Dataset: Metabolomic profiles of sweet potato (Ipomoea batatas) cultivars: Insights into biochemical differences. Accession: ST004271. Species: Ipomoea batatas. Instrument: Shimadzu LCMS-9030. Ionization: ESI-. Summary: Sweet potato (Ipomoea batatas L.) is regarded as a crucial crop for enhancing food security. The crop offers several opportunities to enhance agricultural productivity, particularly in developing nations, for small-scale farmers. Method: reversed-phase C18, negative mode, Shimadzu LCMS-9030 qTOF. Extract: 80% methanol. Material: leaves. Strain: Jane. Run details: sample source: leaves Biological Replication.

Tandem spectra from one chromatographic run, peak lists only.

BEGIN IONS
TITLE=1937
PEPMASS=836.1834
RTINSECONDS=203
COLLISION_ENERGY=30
836.1838 35
644.1170 13
563.0894 43
371.0204 100
327.0343 25
248.9916 15
END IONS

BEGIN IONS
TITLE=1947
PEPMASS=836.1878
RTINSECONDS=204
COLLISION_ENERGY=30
836.1865 40
561.8310 13
371.0262 100
327.0320 29
248.9850 24
END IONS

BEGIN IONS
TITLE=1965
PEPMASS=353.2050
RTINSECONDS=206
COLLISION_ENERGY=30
191.1370 3
191.0559 100
179.0346 3
173.0456 5
161.0242 2
135.0449 10
127.0397 4
111.0444 2
END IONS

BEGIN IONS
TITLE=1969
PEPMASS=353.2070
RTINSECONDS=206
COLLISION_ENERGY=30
191.1481 2
191.0560 100
179.0345 3
173.0454 7
161.0234 2
135.0446 9
127.0393 3
111.0449 2
END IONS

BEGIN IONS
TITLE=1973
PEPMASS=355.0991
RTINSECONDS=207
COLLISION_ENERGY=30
193.0609 53
192.0595 29
191.0558 66
175.0411 66
160.0170 100
135.0468 20
134.0373 25
132.0196 18
END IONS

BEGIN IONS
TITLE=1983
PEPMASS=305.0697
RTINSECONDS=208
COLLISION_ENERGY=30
225.1122 100
END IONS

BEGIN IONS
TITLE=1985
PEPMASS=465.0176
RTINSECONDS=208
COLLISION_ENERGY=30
385.0580 6
213.6915 2
192.9958 31
191.0561 100
END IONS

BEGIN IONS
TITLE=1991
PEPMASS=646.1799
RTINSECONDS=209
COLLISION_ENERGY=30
292.0819 51
274.0722 58
246.0775 100
230.0829 11
147.0421 9
END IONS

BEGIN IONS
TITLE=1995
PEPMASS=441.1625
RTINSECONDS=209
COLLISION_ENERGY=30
125.0242 100
END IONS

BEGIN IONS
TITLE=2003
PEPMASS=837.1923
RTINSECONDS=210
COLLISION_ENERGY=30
837.1945 7
372.0245 12
305.0711 100
END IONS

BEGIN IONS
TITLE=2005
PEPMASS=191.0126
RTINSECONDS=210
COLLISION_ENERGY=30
109.0312 100
108.0185 87
END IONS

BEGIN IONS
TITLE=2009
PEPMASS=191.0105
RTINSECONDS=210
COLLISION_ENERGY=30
109.0298 100
END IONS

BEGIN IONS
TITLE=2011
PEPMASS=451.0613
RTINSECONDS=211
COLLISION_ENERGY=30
191.0556 100
END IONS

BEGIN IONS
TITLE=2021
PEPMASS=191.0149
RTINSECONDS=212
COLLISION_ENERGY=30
109.0292 100
END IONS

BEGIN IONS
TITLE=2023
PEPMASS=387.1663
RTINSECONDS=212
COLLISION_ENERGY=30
163.1123 100
END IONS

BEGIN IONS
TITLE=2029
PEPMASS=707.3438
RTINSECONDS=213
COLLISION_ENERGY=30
353.0878 42
191.1500 2
191.1362 3
191.0560 100
END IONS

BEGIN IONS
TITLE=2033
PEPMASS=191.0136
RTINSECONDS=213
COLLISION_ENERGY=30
171.0282 100
127.0395 74
END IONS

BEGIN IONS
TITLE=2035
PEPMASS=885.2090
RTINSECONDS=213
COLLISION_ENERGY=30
885.2122 14
531.1161 100
476.1147 5
369.0824 26
353.0847 10
339.0525 19
307.0831 7
END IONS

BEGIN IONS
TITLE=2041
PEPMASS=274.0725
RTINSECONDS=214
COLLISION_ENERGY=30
111.0322 100
END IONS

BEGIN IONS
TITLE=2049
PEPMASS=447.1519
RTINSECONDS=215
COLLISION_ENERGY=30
269.1019 100
END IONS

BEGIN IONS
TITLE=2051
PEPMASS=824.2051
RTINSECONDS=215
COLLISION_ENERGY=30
537.5900 4
531.1146 100
369.0820 22
339.0536 32
292.0832 69
274.0710 51
246.0770 29
END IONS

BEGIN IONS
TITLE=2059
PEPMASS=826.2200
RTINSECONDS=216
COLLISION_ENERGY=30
534.2977 15
371.0970 23
292.0825 100
274.0727 78
246.0785 40
END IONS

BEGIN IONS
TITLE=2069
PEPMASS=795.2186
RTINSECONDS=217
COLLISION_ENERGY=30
531.1159 51
339.0509 67
263.0959 100
END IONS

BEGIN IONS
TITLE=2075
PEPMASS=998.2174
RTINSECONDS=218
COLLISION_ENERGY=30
998.2186 100
954.2269 47
725.1199 91
681.1302 33
644.1202 39
371.0226 72
328.0168 19
END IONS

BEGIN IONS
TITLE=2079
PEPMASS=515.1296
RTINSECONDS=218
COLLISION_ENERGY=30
471.1520 8
341.0666 7
323.0733 12
191.0560 28
179.0348 53
173.0445 15
161.0244 100
135.0446 11
133.0300 13
END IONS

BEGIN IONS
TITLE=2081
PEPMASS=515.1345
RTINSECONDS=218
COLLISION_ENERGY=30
471.1517 14
323.0778 5
281.0430 4
191.0555 27
179.0350 20
173.0451 11
161.0236 100
135.0455 7
133.0281 6
132.9981 3
END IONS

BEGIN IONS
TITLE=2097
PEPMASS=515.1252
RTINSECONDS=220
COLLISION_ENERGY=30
515.1246 5
471.1494 21
429.1419 4
341.0667 10
323.0551 12
297.0776 7
281.0452 5
193.0506 4
191.0560 36
179.0348 27
173.0444 13
161.0238 100
135.0449 7
133.0284 9
END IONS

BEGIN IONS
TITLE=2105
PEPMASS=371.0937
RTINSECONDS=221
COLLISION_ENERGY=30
267.0667 14
249.0605 38
217.0508 17
205.0508 53
191.0570 13
190.0262 33
173.0235 34
157.0296 15
146.0363 66
145.0286 46
121.0298 100
113.0234 15
109.0284 18
END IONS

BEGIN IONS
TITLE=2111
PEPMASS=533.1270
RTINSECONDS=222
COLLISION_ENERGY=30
371.0970 30
353.0885 25
341.0608 10
335.0768 7
209.0560 39
208.0542 35
207.0510 58
197.0453 12
191.0564 53
179.0347 50
173.0453 100
161.0246 7
137.0238 9
135.0450 46
END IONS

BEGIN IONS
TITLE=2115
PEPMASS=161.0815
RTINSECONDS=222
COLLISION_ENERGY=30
105.0361 100
END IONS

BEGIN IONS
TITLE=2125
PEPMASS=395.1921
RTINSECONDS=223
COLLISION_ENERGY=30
173.0453 100
END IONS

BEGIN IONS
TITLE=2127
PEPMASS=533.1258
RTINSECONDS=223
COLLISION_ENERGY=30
371.0932 54
353.0876 29
340.0524 11
229.0139 9
209.0553 42
208.0546 41
207.0510 69
197.0442 15
191.0563 75
181.0390 10
180.0384 12
179.0350 74
173.0449 100
135.0449 56
END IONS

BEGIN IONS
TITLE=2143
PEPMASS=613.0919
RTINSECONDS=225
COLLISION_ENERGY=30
515.1215 45
353.0874 100
215.0369 8
191.0556 19
179.0331 43
173.0444 30
END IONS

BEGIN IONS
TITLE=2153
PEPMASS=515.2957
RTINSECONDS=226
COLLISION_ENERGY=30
353.0883 23
335.0777 8
191.0560 92
179.0348 100
173.0452 76
161.0240 14
155.0347 8
137.0242 3
135.0448 31
END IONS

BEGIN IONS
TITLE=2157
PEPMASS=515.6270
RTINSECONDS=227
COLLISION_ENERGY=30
354.0920 20
353.0878 15
336.0801 7
192.0593 33
191.0561 100
180.0379 38
179.0347 96
174.0487 26
173.0452 72
162.0270 5
161.0235 14
155.0344 7
136.0483 8
135.0446 26
END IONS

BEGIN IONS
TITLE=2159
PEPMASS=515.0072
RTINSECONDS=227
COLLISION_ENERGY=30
353.0881 24
335.0774 6
191.0559 100
179.0348 95
173.0453 62
161.0240 11
155.0344 7
137.0239 3
135.0448 26
END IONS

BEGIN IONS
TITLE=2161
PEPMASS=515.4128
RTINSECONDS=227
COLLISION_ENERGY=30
353.0883 25
335.0774 7
191.0560 100
179.0347 94
173.0453 56
161.0241 11
155.0346 6
137.0241 2
135.0448 26
END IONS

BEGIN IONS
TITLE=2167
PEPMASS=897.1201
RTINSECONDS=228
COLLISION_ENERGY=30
516.1249 5
515.1196 38
381.7422 3
380.9929 100
353.0862 7
301.0352 84
END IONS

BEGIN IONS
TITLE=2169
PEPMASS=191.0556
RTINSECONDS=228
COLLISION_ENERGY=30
109.0284 100
END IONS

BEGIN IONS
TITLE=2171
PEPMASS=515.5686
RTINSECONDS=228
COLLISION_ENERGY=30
354.0915 9
353.0883 20
336.0810 3
335.0763 4
192.0594 15
191.0560 100
180.0379 17
179.0348 83
174.0486 7
173.0455 46
161.0236 8
155.0342 6
136.0484 3
135.0446 25
END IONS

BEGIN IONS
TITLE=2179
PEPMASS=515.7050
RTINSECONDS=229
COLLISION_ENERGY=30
354.0915 21
353.0880 14
336.0810 3
192.0594 39
191.1377 3
191.0558 100
180.0381 38
179.0347 71
174.0489 13
173.0451 38
162.0269 3
161.0242 6
136.0483 7
135.0447 17
END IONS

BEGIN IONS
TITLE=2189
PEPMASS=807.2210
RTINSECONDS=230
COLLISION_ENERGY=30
516.1245 4
515.1193 19
353.0880 6
291.2089 3
291.0909 100
END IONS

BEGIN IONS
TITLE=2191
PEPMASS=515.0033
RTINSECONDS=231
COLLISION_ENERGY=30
353.0882 20
335.0773 4
191.0560 100
179.0347 79
173.0453 33
161.0242 8
155.0345 3
135.0447 23
END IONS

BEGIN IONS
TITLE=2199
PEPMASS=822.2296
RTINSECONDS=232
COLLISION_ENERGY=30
516.1224 5
515.1200 57
353.0884 100
305.1031 2
262.1118 6
191.0577 6
179.0337 2
133.0699 3
END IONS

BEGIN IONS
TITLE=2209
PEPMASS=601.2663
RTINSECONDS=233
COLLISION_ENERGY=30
395.0988 27
353.0878 26
335.0788 4
233.0666 100
191.0560 20
179.0346 17
173.0452 44
161.0242 3
155.0343 3
135.0449 4
END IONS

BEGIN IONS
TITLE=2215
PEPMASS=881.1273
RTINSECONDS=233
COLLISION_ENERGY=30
516.1218 4
515.1201 14
364.9980 100
285.0400 30
END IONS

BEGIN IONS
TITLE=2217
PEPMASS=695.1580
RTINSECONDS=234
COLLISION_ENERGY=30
695.1656 10
677.1497 14
601.1171 11
533.1328 59
516.1233 27
515.1211 100
353.0865 59
341.0593 43
340.0535 45
339.0509 31
315.0879 8
191.0542 12
179.0357 29
173.0460 23
END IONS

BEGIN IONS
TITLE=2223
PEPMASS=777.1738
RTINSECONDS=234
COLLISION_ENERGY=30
515.1177 6
405.2035 4
405.0867 100
END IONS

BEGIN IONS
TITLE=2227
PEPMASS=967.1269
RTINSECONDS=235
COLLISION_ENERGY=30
601.1246 3
557.1362 3
516.1286 5
515.1186 10
451.1608 3
405.0872 10
365.1280 3
364.9979 100
353.0873 2
285.0404 18
END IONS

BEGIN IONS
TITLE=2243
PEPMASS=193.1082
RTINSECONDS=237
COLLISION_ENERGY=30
161.0242 9
134.0370 13
133.0291 100
132.0213 14
108.0215 2
105.0343 2
END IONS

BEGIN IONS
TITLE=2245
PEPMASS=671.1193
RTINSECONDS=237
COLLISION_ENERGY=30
515.1205 18
509.0885 58
405.0875 22
353.0874 67
335.0364 57
317.0238 28
313.9119 5
291.0437 34
273.0351 100
260.0003 22
247.0543 44
191.0560 65
179.0341 53
173.0451 44
END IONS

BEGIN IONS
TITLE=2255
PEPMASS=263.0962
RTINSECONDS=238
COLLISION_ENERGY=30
133.0688 100
END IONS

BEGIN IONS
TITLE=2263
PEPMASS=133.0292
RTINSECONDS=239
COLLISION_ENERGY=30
104.0259 100
END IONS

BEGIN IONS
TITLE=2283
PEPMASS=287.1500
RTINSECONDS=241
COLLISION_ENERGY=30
191.1085 100
END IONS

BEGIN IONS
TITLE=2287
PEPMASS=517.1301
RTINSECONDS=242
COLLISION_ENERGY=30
473.1442 15
355.0918 8
193.0596 14
192.0605 14
191.0561 26
181.0389 12
180.0393 11
179.0349 37
175.0494 8
174.0484 7
173.0452 28
161.0241 100
135.0446 15
133.0293 6
END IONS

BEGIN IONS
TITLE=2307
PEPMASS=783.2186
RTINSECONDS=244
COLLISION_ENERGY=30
267.2145 2
267.1786 3
267.0911 100
END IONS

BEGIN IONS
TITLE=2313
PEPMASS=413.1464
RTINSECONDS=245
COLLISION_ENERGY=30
256.9986 100
END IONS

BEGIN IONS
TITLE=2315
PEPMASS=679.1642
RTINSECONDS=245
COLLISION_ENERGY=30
635.2789 28
517.1323 100
516.1245 15
355.0918 28
354.0920 25
353.0887 36
343.0830 22
335.0779 14
311.0553 12
191.0553 17
179.0349 40
173.0448 45
161.0231 13
135.0434 13
END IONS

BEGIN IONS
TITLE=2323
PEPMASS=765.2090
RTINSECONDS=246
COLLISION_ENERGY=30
765.2109 23
523.2207 6
267.0911 100
191.0567 3
END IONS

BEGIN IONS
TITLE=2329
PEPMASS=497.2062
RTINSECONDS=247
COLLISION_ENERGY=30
497.2076 100
453.1781 6
451.3276 7
417.2385 8
411.1689 4
256.9967 25
213.0085 3
203.0831 5
177.0414 12
161.0243 40
135.0455 7
133.0292 8
END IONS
